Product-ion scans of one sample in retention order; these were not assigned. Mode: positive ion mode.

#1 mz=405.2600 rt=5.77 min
[99.064, 45],[223.114, 44],[250.156, 40],[292.207, 72],[304.141, 72],[306.189, 81],[306.979, 50],[317.272, 58],[321.099, 45],[331.308, 67],[342.186, 60],[345.210, 175],[347.325, 63],[359.350, 108],[360.218, 999],[361.109, 44],[369.392, 53],[370.269, 43],[387.290, 526],[388.263, 200],[396.453, 69],[405.259, 90].

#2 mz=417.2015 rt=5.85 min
[126.110, 147],[197.133, 175],[211.158, 164],[251.151, 143],[255.094, 162],[269.146, 167],[271.186, 121],[297.172, 118],[305.363, 170],[313.203, 421],[314.173, 123],[329.267, 212],[357.061, 223],[359.310, 777],[371.358, 160],[372.303, 248],[373.144, 216],[385.269, 158],[398.358, 169],[399.390, 999],[400.219, 209],[409.036, 190].

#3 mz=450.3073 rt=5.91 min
[215.111, 43],[222.128, 45],[282.174, 51],[292.202, 191],[335.737, 38],[345.130, 43],[363.229, 59],[365.147, 40],[372.241, 53],[374.381, 69],[387.454, 68],[390.116, 108],[391.275, 68],[392.272, 999],[405.359, 44],[406.819, 57],[408.083, 53],[414.501, 39],[415.298, 48],[432.308, 322],[433.320, 170],[441.962, 47].

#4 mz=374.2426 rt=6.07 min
[241.067, 128],[255.179, 111],[271.204, 156],[273.262, 156],[282.216, 97],[289.338, 117],[290.197, 310],[291.196, 999],[292.189, 118],[293.195, 185],[297.208, 96],[300.278, 198],[311.288, 189],[316.277, 243],[328.208, 100],[329.292, 287],[339.332, 371],[344.040, 102],[346.320, 115],[355.345, 130],[356.294, 910],[357.303, 719].

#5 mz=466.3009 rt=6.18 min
[113.060, 757],[128.954, 844],[153.870, 383],[177.227, 325],[179.107, 391],[260.125, 374],[262.198, 343],[262.898, 360],[290.286, 435],[292.202, 995],[293.204, 641],[361.242, 497],[390.198, 410],[408.249, 999],[422.068, 346].

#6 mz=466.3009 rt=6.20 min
[153.179, 37],[223.190, 68],[238.234, 42],[259.966, 45],[267.286, 50],[293.194, 41],[353.347, 46],[379.426, 40],[390.325, 106],[392.355, 79],[402.215, 39],[406.250, 192],[407.408, 79],[408.357, 311],[409.247, 50],[419.344, 362],[420.462, 64],[421.476, 189],[431.280, 42],[448.362, 787],[449.240, 999],[458.381, 56].

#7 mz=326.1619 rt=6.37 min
[122.951, 111],[124.035, 97],[183.144, 82],[219.176, 968],[239.225, 91],[241.109, 83],[243.050, 702],[250.193, 71],[252.020, 95],[263.180, 90],[266.189, 208],[267.152, 194],[268.329, 74],[269.233, 77],[281.219, 204],[290.359, 72],[291.199, 162],[293.168, 126],[298.191, 435],[308.221, 999],[309.243, 805],[311.363, 186].

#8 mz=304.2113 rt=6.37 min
[99.080, 286],[113.059, 999],[121.101, 288],[128.954, 328],[130.959, 176],[164.920, 475],[166.907, 221],[199.105, 227],[211.135, 556],[211.883, 169],[220.110, 317],[267.205, 200],[286.156, 315],[292.207, 213].

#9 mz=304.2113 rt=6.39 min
[111.133, 101],[113.031, 130],[125.163, 305],[127.072, 203],[141.103, 141],[153.051, 94],[191.158, 143],[209.198, 91],[211.099, 992],[211.856, 143],[219.110, 191],[229.213, 100],[230.152, 98],[237.039, 251],[244.149, 252],[251.178, 350],[259.114, 194],[262.109, 102],[269.106, 698],[286.235, 854],[287.166, 999],[288.999, 96].

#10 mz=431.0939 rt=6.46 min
[98.984, 112],[181.065, 195],[208.953, 30],[257.096, 80],[273.091, 169],[274.099, 999],[383.219, 150],[384.223, 63],[431.095, 940].

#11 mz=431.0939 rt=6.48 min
[208.952, 93],[255.210, 82],[274.129, 404],[281.208, 196],[283.254, 73],[297.169, 71],[311.212, 304],[318.893, 214],[320.911, 476],[330.248, 142],[341.171, 104],[343.148, 93],[357.324, 92],[371.216, 206],[373.293, 67],[383.249, 999],[384.266, 442],[385.251, 72],[386.208, 67],[412.260, 301],[413.400, 379],[414.344, 98].

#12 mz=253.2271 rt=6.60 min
[113.071, 40],[123.112, 104],[149.135, 66],[161.098, 34],[162.997, 38],[164.069, 32],[165.083, 39],[166.028, 53],[175.184, 50],[177.141, 64],[179.144, 67],[193.067, 191],[195.160, 173],[196.201, 32],[197.081, 76],[207.202, 104],[211.145, 69],[217.139, 303],[219.118, 56],[225.214, 196],[235.140, 999],[236.209, 63].

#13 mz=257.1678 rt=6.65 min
[96.118, 118],[111.035, 101],[136.967, 127],[139.006, 125],[151.192, 91],[155.138, 93],[171.191, 91],[173.071, 112],[175.139, 248],[183.090, 191],[195.192, 90],[197.133, 889],[199.112, 126],[210.173, 155],[211.045, 225],[215.166, 231],[221.111, 269],[222.115, 99],[225.209, 267],[229.190, 365],[239.146, 999],[240.210, 127].

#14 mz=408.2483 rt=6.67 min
[292.204, 999],[332.231, 259],[360.293, 125],[361.280, 61],[390.243, 39],[391.293, 43].

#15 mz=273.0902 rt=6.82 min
[129.129, 57],[133.125, 46],[149.187, 116],[163.050, 135],[177.227, 49],[187.193, 150],[189.159, 86],[195.185, 59],[203.211, 139],[207.960, 138],[209.206, 154],[210.096, 85],[213.224, 264],[215.205, 627],[217.170, 164],[229.178, 164],[231.081, 222],[244.248, 123],[245.261, 265],[255.174, 999],[256.224, 405],[259.900, 53].

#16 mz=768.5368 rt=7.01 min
[184.076, 349],[313.165, 442],[445.454, 246],[465.231, 999],[485.206, 491],[498.341, 267],[667.557, 269].

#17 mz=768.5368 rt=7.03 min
[353.267, 192],[361.295, 453],[393.419, 738],[450.389, 187],[463.303, 232],[465.345, 999],[485.196, 715],[487.363, 248],[503.333, 217],[627.700, 297],[633.419, 198],[643.718, 198],[670.686, 320],[681.610, 206],[683.286, 181],[708.558, 268],[732.409, 336],[733.327, 175],[736.600, 284],[750.355, 746],[751.543, 750],[756.471, 353].

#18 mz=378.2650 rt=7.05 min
[209.109, 70],[210.134, 97],[293.235, 364],[294.220, 999],[295.220, 116],[302.246, 120],[303.240, 530],[304.225, 79],[359.318, 802],[360.289, 115],[378.266, 588].

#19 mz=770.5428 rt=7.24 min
[361.279, 287],[363.376, 580],[394.287, 623],[395.311, 261],[463.445, 278],[465.287, 999],[466.255, 385],[549.747, 287],[563.642, 654],[585.538, 359],[606.568, 264],[685.214, 401],[686.113, 256],[709.992, 280],[710.859, 271],[712.596, 364],[729.194, 276],[737.319, 568],[742.832, 265],[752.701, 311],[753.545, 711],[761.746, 259].

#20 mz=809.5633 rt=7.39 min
[207.957, 304],[416.197, 139],[432.335, 128],[434.282, 999],[465.312, 100],[525.444, 238],[603.811, 246],[624.716, 187],[625.665, 162],[667.139, 92],[670.298, 93],[711.656, 121],[712.679, 399],[722.478, 96],[723.912, 180],[725.244, 237],[728.068, 205],[766.566, 122],[769.532, 175],[779.075, 204],[791.639, 138],[792.390, 200].

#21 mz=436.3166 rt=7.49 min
[113.085, 25],[277.208, 32],[322.032, 22],[323.977, 23],[334.246, 43],[348.826, 24],[351.036, 51],[373.913, 27],[376.240, 494],[377.334, 999],[378.269, 295],[390.292, 53],[391.276, 21],[418.160, 155],[419.450, 58].

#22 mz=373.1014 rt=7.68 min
[139.034, 140],[167.048, 85],[191.166, 84],[197.253, 75],[241.154, 118],[260.226, 78],[261.210, 130],[272.320, 112],[273.176, 183],[285.251, 132],[287.202, 74],[291.132, 160],[309.357, 153],[313.280, 223],[315.216, 164],[327.260, 73],[328.848, 102],[348.022, 106],[355.042, 999],[355.705, 177],[357.212, 75],[364.349, 75].

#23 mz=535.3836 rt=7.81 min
[142.123, 999],[160.133, 473],[376.260, 142].

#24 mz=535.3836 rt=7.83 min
[142.040, 107],[160.052, 143],[376.298, 999],[517.416, 951].

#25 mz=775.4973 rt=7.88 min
[398.241, 596],[399.245, 999],[400.248, 563].

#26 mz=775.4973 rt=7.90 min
[398.309, 546],[399.303, 999],[400.311, 581].

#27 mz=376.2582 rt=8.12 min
[209.034, 121],[275.141, 47],[292.250, 104],[293.159, 999],[302.206, 526],[358.354, 661],[359.235, 22].

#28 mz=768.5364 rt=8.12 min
[231.067, 28],[264.240, 87],[355.175, 39],[361.427, 54],[376.221, 854],[393.398, 813],[398.163, 35],[429.297, 59],[454.370, 76],[485.291, 36],[519.249, 28],[535.437, 56],[627.524, 143],[661.398, 39],[670.620, 96],[674.359, 41],[680.388, 114],[687.375, 25],[705.770, 38],[725.083, 153],[742.988, 33],[751.691, 999].

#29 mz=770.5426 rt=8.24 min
[339.256, 183],[395.338, 364],[464.250, 262],[466.397, 911],[476.871, 264],[486.176, 259],[563.813, 428],[585.294, 585],[625.206, 217],[653.744, 308],[669.618, 674],[683.625, 198],[685.324, 341],[686.198, 278],[709.376, 212],[710.617, 307],[712.983, 379],[727.085, 535],[727.918, 183],[735.527, 223],[752.605, 999],[753.579, 637].

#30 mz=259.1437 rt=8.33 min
[116.108, 38],[128.938, 42],[137.132, 89],[147.119, 40],[149.074, 123],[155.017, 20],[157.109, 22],[175.031, 32],[189.138, 25],[199.165, 45],[201.235, 88],[203.071, 527],[213.011, 26],[215.158, 56],[215.921, 21],[217.175, 999],[231.131, 78],[236.202, 31],[241.220, 380],[241.996, 25],[245.112, 50].

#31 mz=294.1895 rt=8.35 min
[126.041, 27],[209.072, 999],[210.042, 772],[211.018, 133],[219.184, 73],[221.130, 69],[236.052, 23],[238.257, 26],[266.162, 24],[275.220, 437],[276.186, 194],[277.185, 123].

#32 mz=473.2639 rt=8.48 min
[273.295, 166],[293.233, 113],[321.373, 101],[331.380, 112],[335.286, 97],[351.091, 89],[361.106, 387],[370.327, 99],[373.742, 125],[374.388, 999],[387.233, 95],[388.247, 163],[389.311, 107],[391.082, 138],[413.061, 497],[415.237, 163],[417.235, 192],[429.063, 169],[437.278, 143],[454.854, 263],[455.488, 199],[456.201, 452].

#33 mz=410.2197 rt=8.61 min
[243.106, 69],[261.048, 62],[293.245, 74],[308.264, 185],[309.208, 350],[326.229, 276],[327.145, 685],[328.245, 93],[336.262, 685],[337.221, 110],[349.343, 52],[350.208, 99],[351.271, 54],[352.204, 76],[357.305, 141],[374.236, 179],[375.299, 120],[391.440, 257],[392.289, 999],[393.295, 545],[395.408, 60],[401.188, 55].

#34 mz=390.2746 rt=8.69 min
[209.117, 96],[288.276, 124],[292.220, 44],[293.219, 153],[302.303, 116],[304.974, 35],[306.163, 282],[307.221, 419],[308.150, 38],[316.231, 324],[330.282, 60],[333.304, 41],[334.397, 54],[339.247, 45],[347.377, 39],[348.291, 49],[354.299, 99],[355.241, 47],[358.351, 44],[361.870, 56],[372.219, 999],[373.275, 206].

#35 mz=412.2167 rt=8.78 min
[149.145, 59],[245.007, 49],[311.268, 112],[326.317, 52],[327.236, 177],[328.141, 317],[329.130, 616],[330.108, 54],[337.197, 108],[338.152, 350],[342.902, 57],[351.224, 49],[352.293, 119],[353.099, 98],[354.229, 91],[370.129, 87],[374.375, 74],[385.176, 54],[393.385, 380],[394.262, 999],[395.255, 440],[403.174, 84].

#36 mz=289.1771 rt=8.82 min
[88.104, 228],[106.012, 999],[107.076, 88],[149.005, 122],[151.060, 82],[161.065, 55],[167.053, 47],[189.067, 45],[205.059, 57],[213.132, 40],[227.243, 445],[228.227, 185],[229.198, 113],[231.110, 42],[232.991, 79],[243.175, 126],[245.069, 38],[254.120, 49],[257.206, 78],[261.158, 180],[270.258, 74],[271.105, 911].

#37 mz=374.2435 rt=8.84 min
[113.030, 139],[136.988, 82],[151.018, 104],[169.134, 92],[197.196, 177],[204.095, 86],[251.210, 76],[255.189, 80],[265.018, 91],[290.220, 755],[291.297, 195],[300.212, 157],[314.166, 102],[316.895, 124],[318.307, 572],[321.399, 118],[330.222, 122],[339.376, 215],[342.367, 106],[355.435, 431],[356.319, 744],[357.213, 999].

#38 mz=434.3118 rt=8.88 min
[98.985, 70],[128.954, 71],[249.160, 69],[285.155, 44],[332.158, 60],[333.142, 107],[336.146, 43],[350.246, 240],[370.958, 40],[376.260, 999],[383.825, 40],[416.290, 278],[434.315, 389].

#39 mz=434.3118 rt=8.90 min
[167.151, 48],[219.132, 44],[318.198, 34],[320.954, 39],[322.834, 65],[332.294, 61],[333.264, 61],[349.026, 45],[351.227, 36],[365.277, 45],[371.403, 39],[374.340, 38],[375.282, 45],[376.299, 999],[377.328, 33],[398.247, 30],[399.309, 38],[402.236, 40],[415.415, 40],[416.345, 886],[417.315, 194],[425.438, 56].

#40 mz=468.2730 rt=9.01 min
[171.182, 276],[247.313, 74],[283.312, 86],[321.370, 101],[347.001, 129],[365.305, 118],[375.414, 77],[383.001, 284],[387.081, 122],[405.401, 159],[408.390, 193],[409.168, 124],[410.475, 659],[424.421, 121],[426.382, 93],[427.257, 89],[432.344, 340],[433.390, 146],[443.095, 85],[449.348, 88],[450.335, 607],[451.476, 999].

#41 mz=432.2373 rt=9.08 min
[168.990, 37],[263.070, 37],[289.297, 33],[312.199, 31],[320.006, 37],[320.857, 227],[321.859, 30],[323.030, 173],[343.080, 30],[344.086, 46],[346.744, 60],[351.217, 40],[369.035, 48],[374.237, 70],[387.227, 110],[388.276, 46],[397.268, 90],[413.490, 80],[414.429, 201],[415.252, 999],[415.993, 59],[432.240, 436].

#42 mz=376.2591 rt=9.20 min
[209.097, 150],[270.340, 49],[271.295, 23],[275.227, 43],[292.270, 72],[293.170, 999],[302.186, 437],[358.269, 750],[359.182, 59].

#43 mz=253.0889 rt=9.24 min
[105.033, 81],[108.927, 86],[116.968, 30],[117.070, 435],[118.073, 89],[123.080, 59],[123.116, 34],[133.065, 75],[137.096, 30],[139.112, 29],[168.984, 127],[175.075, 34],[179.144, 32],[195.138, 36],[196.170, 163],[197.117, 33],[207.174, 28],[220.113, 999],[221.116, 341],[235.113, 74],[235.170, 61],[253.087, 90].

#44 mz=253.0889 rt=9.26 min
[59.068, 61],[109.037, 48],[110.984, 43],[123.116, 108],[151.073, 67],[153.183, 77],[167.122, 38],[169.081, 46],[179.029, 50],[191.158, 61],[193.038, 158],[195.047, 242],[196.164, 88],[197.157, 200],[207.224, 133],[211.128, 195],[217.223, 163],[220.079, 39],[221.141, 52],[225.211, 60],[235.231, 999],[236.145, 60].

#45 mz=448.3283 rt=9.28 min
[141.161, 304],[142.122, 153],[290.230, 486],[308.217, 167],[327.192, 215],[336.110, 229],[344.063, 148],[346.122, 142],[348.407, 161],[349.295, 152],[363.280, 170],[367.197, 186],[371.185, 131],[385.085, 269],[386.431, 146],[388.338, 261],[390.329, 999],[392.306, 223],[404.473, 165],[430.393, 903],[431.267, 722],[432.219, 364].

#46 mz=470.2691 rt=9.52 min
[219.167, 107],[267.173, 46],[277.155, 93],[330.169, 53],[353.427, 43],[369.187, 77],[385.137, 129],[388.139, 44],[393.347, 57],[399.336, 56],[407.270, 145],[410.284, 171],[411.119, 108],[412.215, 187],[417.318, 68],[425.224, 122],[426.076, 51],[435.369, 54],[442.278, 51],[452.348, 331],[453.394, 999],[461.891, 187].

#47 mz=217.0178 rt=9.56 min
[71.085, 60],[83.093, 30],[95.131, 39],[100.111, 62],[114.097, 32],[129.054, 80],[129.938, 39],[133.023, 150],[136.069, 41],[143.102, 91],[147.102, 91],[148.935, 85],[155.072, 617],[157.049, 999],[157.956, 136],[161.108, 69],[173.119, 675],[175.115, 162],[175.974, 400],[193.935, 58],[199.062, 910],[200.074, 93].

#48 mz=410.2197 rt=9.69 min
[140.048, 111],[141.078, 83],[291.178, 62],[296.308, 62],[321.266, 77],[326.292, 92],[327.318, 132],[332.733, 78],[334.324, 62],[336.208, 92],[339.869, 75],[351.232, 98],[352.288, 83],[357.298, 999],[364.331, 84],[365.391, 72],[367.174, 60],[375.357, 394],[391.397, 266],[392.413, 970],[393.361, 686],[395.433, 104].

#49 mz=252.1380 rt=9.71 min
[121.157, 82],[123.062, 88],[136.176, 43],[148.121, 69],[150.045, 141],[152.079, 60],[154.048, 43],[166.939, 62],[176.077, 172],[190.013, 49],[192.159, 63],[196.160, 182],[206.223, 183],[209.190, 116],[210.082, 45],[215.276, 287],[220.226, 290],[222.284, 55],[225.174, 56],[233.234, 40],[234.256, 999],[235.225, 403].

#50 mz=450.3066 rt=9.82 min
[292.325, 23],[296.241, 24],[348.420, 28],[368.158, 27],[368.982, 24],[373.423, 24],[374.434, 35],[376.241, 108],[377.346, 108],[390.281, 131],[391.417, 38],[392.305, 999],[393.111, 41],[404.407, 63],[405.305, 191],[405.953, 27],[407.224, 49],[415.431, 46],[419.196, 27],[432.464, 172],[433.396, 138],[441.930, 23].

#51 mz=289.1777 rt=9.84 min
[88.060, 247],[106.111, 999],[134.970, 46],[139.029, 59],[149.027, 421],[163.084, 59],[167.092, 84],[171.106, 100],[175.199, 63],[177.155, 54],[197.055, 52],[201.106, 53],[206.916, 45],[227.120, 554],[228.158, 152],[229.143, 127],[231.082, 115],[233.138, 162],[243.257, 149],[261.225, 255],[271.156, 960],[272.230, 49].

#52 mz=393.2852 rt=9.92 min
[207.113, 20],[308.197, 382],[309.200, 999],[374.243, 22],[375.248, 685].

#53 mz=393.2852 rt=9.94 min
[308.277, 53],[309.262, 119],[374.374, 51],[375.323, 999],[376.326, 386].

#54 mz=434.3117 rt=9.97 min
[157.090, 95],[199.243, 104],[321.144, 151],[322.115, 122],[323.057, 246],[332.271, 135],[349.119, 320],[351.328, 130],[374.089, 136],[375.740, 116],[376.371, 796],[377.143, 102],[388.357, 173],[391.231, 107],[392.470, 160],[398.166, 114],[402.296, 430],[415.355, 146],[416.432, 999],[417.330, 205],[418.313, 92],[425.494, 205].

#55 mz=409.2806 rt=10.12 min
[123.059, 51],[140.027, 157],[209.115, 61],[211.213, 47],[223.188, 39],[255.195, 97],[261.297, 47],[269.221, 39],[289.185, 79],[291.081, 40],[321.269, 42],[325.222, 69],[327.190, 56],[349.427, 156],[351.296, 288],[363.105, 68],[364.902, 55],[373.326, 97],[374.374, 169],[391.313, 999],[392.389, 251],[400.657, 132].

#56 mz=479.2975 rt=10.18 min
[238.985, 54],[273.155, 41],[293.183, 43],[295.902, 56],[375.397, 48],[376.348, 77],[387.100, 54],[391.295, 88],[392.265, 999],[393.956, 38],[395.252, 43],[396.921, 81],[402.334, 65],[419.086, 185],[420.299, 39],[421.353, 78],[434.487, 153],[448.904, 111],[460.310, 65],[461.366, 294],[462.397, 154],[470.463, 54].

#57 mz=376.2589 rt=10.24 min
[95.066, 21],[100.138, 30],[209.043, 236],[259.094, 51],[274.187, 87],[275.257, 77],[291.161, 238],[292.200, 215],[293.153, 999],[294.121, 83],[302.170, 615],[303.249, 37],[306.236, 56],[316.303, 37],[318.275, 33],[319.238, 52],[320.255, 21],[331.321, 55],[344.169, 27],[357.402, 81],[358.334, 777],[359.263, 109].

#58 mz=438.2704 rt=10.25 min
[97.022, 47],[106.853, 57],[107.037, 50],[128.953, 305],[149.992, 51],[194.215, 54],[210.186, 88],[211.188, 103],[213.063, 51],[227.212, 100],[281.081, 58],[291.193, 84],[308.118, 49],[308.196, 250],[309.200, 700],[340.876, 55],[345.341, 50],[374.242, 57],[375.247, 575],[392.256, 143],[393.258, 999],[438.273, 197].

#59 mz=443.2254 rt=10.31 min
[142.068, 78],[185.059, 58],[237.200, 90],[287.093, 96],[304.356, 134],[325.372, 97],[343.380, 81],[366.346, 140],[369.226, 72],[383.149, 274],[384.009, 87],[385.379, 174],[387.442, 91],[396.273, 58],[398.971, 105],[401.490, 80],[407.343, 120],[411.498, 107],[425.375, 999],[426.341, 294],[434.405, 200],[435.341, 112].

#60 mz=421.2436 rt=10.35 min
[235.163, 48],[319.164, 999],[320.153, 36],[337.146, 225],[375.234, 93],[376.259, 520],[403.168, 32].

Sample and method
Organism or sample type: Homo sapiens
Acquired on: LTQ Orbitrap Velos
Study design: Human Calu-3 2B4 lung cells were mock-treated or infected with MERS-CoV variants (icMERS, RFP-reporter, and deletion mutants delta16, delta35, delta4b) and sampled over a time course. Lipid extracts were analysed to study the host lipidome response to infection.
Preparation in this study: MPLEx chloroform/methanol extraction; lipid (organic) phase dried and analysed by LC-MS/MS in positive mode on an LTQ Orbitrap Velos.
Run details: material: Calu-3 2B4 cells; time: 0 hours; treatment: mock infection; method: lipidomics, positive mode
Data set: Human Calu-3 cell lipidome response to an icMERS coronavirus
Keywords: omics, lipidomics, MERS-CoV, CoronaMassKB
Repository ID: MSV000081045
